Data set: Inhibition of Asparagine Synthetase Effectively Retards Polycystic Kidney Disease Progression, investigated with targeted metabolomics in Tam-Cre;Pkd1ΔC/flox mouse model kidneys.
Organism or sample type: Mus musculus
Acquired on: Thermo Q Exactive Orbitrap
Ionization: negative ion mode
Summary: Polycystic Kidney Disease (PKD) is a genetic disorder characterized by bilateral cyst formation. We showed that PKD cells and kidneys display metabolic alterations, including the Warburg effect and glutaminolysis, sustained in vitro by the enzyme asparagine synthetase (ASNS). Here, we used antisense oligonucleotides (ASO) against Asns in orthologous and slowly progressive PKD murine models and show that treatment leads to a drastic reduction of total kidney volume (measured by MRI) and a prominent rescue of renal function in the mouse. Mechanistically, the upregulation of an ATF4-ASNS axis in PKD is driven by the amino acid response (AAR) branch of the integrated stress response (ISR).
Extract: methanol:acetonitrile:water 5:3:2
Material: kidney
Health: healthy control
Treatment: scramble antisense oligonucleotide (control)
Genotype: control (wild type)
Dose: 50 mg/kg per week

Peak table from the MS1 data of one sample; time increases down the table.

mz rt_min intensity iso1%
103.004 3.74 6.7e5 -
117.019 3.74 5.5e5 -
116.933 3.74 2.7e5 -
161.046 3.74 2.7e5 -
101.024 3.74 2.0e5 -
187.061 3.74 1.9e5 -
273.134 3.74 1.8e5 -
453.271 3.74 1.3e5 -
229.108 3.74 1.2e5 -
247.082 3.74 1.2e5 -
271.119 3.74 1.1e5 -
867.187 3.74 1.1e5 -
127.040 3.74 1.1e5 -
237.098 3.74 1.1e5 -
275.114 3.74 1.0e5 -
257.139 3.74 1.0e5 -
261.098 3.74 9.9e4 -
418.299 3.74 9.4e4 -
285.098 3.74 9.2e4 -
131.071 3.74 9.2e4 -
201.113 3.74 9.1e4 -
132.030 3.74 8.1e4 -
99.045 3.74 7.9e4 -
161.100 3.74 7.6e4 -
315.109 3.74 7.3e4 -
597.368 3.74 6.8e4 -
128.035 3.74 6.3e5 -
299.099 3.74 4.8e5 -
473.385 3.74 4.5e5 29
215.092 3.74 4.4e5 12
425.185 3.74 2.8e5 -
467.287 3.74 2.8e5 -
175.061 3.74 2.7e5 -
103.040 3.74 2.5e5 -
201.077 3.74 2.4e5 -
346.993 3.74 2.3e5 -
259.119 3.74 2.2e5 -
273.098 3.74 2.1e5 -
136.863 3.74 1.8e5 -
115.040 3.74 1.8e5 -
389.326 3.74 1.8e5 -
761.534 3.74 1.7e5 40
845.567 3.74 1.5e5 -
926.522 3.74 1.4e5 60
403.325 3.74 1.4e5 38
171.066 3.74 1.4e5 -
73.030 3.74 1.4e5 -
687.579 3.74 1.4e5 -
863.565 3.74 1.4e5 -
227.092 3.74 1.4e5 -
243.124 3.74 1.3e5 -
366.218 3.74 1.3e5 -
240.059 3.74 1.2e5 -
240.077 3.74 1.2e5 -
215.056 3.74 1.2e5 -
301.129 3.74 1.2e5 -
245.067 3.74 1.2e5 -
563.417 3.74 1.2e5 -
255.088 3.74 1.2e5 -
87.463 3.74 1.1e5 -
189.040 3.74 1.0e5 -
389.296 3.74 8.9e4 -
824.545 3.74 8.7e4 -
171.048 3.74 8.6e4 -
219.087 3.74 8.6e4 -
91.022 3.74 8.2e4 -
297.120 3.74 7.7e4 -
417.322 3.74 7.5e4 -
723.497 3.74 7.5e4 -
85.030 3.74 7.5e4 -
315.181 3.74 7.4e4 -
301.166 3.74 7.1e4 -
407.266 3.74 7.1e4 -
389.330 3.74 7.1e4 -
723.980 3.74 6.9e4 123
817.481 3.74 6.8e4 -
299.150 3.74 6.3e4 -
299.114 3.74 6.1e4 -
847.583 3.74 6.1e4 -
762.508 3.75 7.1e5 48
782.498 3.75 7.0e5 49
747.517 3.75 6.1e5 65
746.513 3.75 5.9e5 -
772.529 3.75 5.3e5 67
788.545 3.75 4.9e5 58
874.491 3.75 4.9e5 71
145.051 3.75 4.5e5 -
786.529 3.75 4.1e5 56
838.560 3.75 3.9e5 49
902.522 3.75 3.4e5 60
223.028 3.75 3.1e5 -
129.056 3.75 2.9e5 -
701.594 3.75 2.9e5 52
313.079 3.75 2.9e5 -
138.971 3.75 2.5e5 -
392.309 3.75 2.3e5 -
389.293 3.75 2.2e5 -
786.508 3.75 2.1e5 53
140.986 3.75 2.1e5 -
173.082 3.75 1.8e5 -
